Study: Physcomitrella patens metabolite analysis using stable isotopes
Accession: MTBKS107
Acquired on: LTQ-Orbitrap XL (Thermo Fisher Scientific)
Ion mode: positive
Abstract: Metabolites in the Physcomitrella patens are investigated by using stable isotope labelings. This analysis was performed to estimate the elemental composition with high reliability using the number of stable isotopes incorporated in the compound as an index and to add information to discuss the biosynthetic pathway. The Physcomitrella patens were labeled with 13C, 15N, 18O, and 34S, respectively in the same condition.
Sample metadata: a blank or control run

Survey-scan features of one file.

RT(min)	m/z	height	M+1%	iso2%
54.94	495.329	1.6e4	-	-
54.94	548.415	1.4e4	-	-
54.94	524.307	1.2e4	-	-
54.94	848.572	1.2e4	-	-
54.94	660.504	9.1e3	-	-
54.94	678.442	8.5e3	-	-
54.94	678.478	8.2e3	-	-
54.98	383.276	3.5e4	-	-
54.98	744.547	2.9e4	-	-
54.98	698.454	2.6e4	-	-
54.98	658.451	1.8e4	-	-
54.98	538.520	1.7e4	-	-
54.98	712.470	1.5e4	-	-
54.98	492.317	1.5e4	-	-
54.98	578.426	1.4e4	-	-
54.98	478.353	1.4e4	-	-
54.98	474.342	1.3e4	-	-
54.98	460.363	1.2e4	-	-
54.98	786.307	1.2e4	-	-
54.98	646.489	1.0e4	-	-
54.98	1003.283	9.9e3	-	-
54.98	618.385	9.3e3	-	-
54.98	188.635	8.4e3	-	-
55.03	347.315	2.3e4	-	-
55.03	554.514	1.1e4	-	-
55.03	738.624	8.4e3	-	-
55.07	630.407	3.1e4	-	-
55.07	520.421	1.9e4	-	-
55.07	608.437	1.5e4	-	-
55.07	370.301	1.5e4	-	-
55.07	198.185	1.5e4	-	-
55.07	704.458	1.3e4	-	-
55.07	379.361	1.3e4	-	-
55.07	644.591	1.2e4	-	-
55.07	883.673	1.2e4	-	-
55.07	568.530	1.1e4	-	-
55.07	418.243	1.0e4	-	-
55.07	732.456	9.8e3	-	-
55.07	627.378	9.8e3	-	-
55.07	702.625	9.4e3	-	-
55.07	518.296	8.9e3	-	-
55.07	868.261	8.2e3	-	-
55.12	573.397	3.5e4	-	-
55.12	509.345	3.4e4	-	-
55.12	630.457	3.1e4	36	-
55.12	516.389	1.9e4	-	-
55.12	151.096	1.8e4	-	-
55.12	728.604	1.5e4	-	-
55.12	582.458	1.4e4	-	-
55.12	492.426	1.4e4	-	-
55.12	476.286	1.4e4	-	-
55.12	548.379	1.4e4	-	-
55.12	504.353	1.3e4	-	-
55.12	484.312	1.1e4	-	-
55.12	548.343	1.1e4	-	-
55.12	804.546	9.1e3	-	-
55.16	674.484	3.4e4	37	-
55.16	558.400	1.6e4	-	-
55.16	538.410	1.4e4	-	-
55.16	732.489	1.0e4	-	-
55.16	352.233	9.7e3	-	-
55.16	526.322	8.9e3	-	-
55.21	520.457	1.9e4	-	-
55.21	664.463	1.6e4	-	-
55.21	544.386	1.5e4	-	-
55.21	746.505	1.1e4	-	-
55.21	552.410	9.0e3	-	-
55.25	569.445	3.5e4	-	-
55.25	653.366	2.1e4	-	-
55.25	830.598	9.5e3	-	-
55.25	488.322	9.1e3	-	-
55.29	1118.723	2.3e4	67	-
55.29	1146.754	2.0e4	78	-
55.29	580.515	1.8e4	-	-
55.29	730.547	1.7e4	-	-
55.29	628.478	1.4e4	-	-
55.29	188.624	1.1e4	-	-
55.29	1339.606	1.0e4	-	-
55.29	188.637	1.0e4	-	-
55.29	188.639	9.7e3	-	-
55.29	188.618	9.7e3	-	-
55.29	188.632	9.6e3	-	-
55.29	554.353	9.5e3	-	-
55.29	188.626	9.4e3	-	-
55.29	188.621	9.4e3	-	-
55.29	594.385	9.0e3	-	-
55.29	793.443	8.4e3	-	-
55.29	188.646	7.9e3	-	-
55.33	265.253	1.4e4	-	-
55.33	607.381	1.3e4	-	-
55.33	929.264	1.2e4	-	-
55.33	734.505	1.0e4	-	-
55.33	362.217	8.4e3	-	-
55.42	623.376	2.3e4	-	-
55.42	619.425	1.1e4	-	-
55.42	435.368	1.1e4	-	-
55.42	658.453	9.7e3	-	-
55.42	608.473	8.9e3	-	-
55.42	636.432	8.5e3	-	-
55.42	910.701	7.5e3	-	-
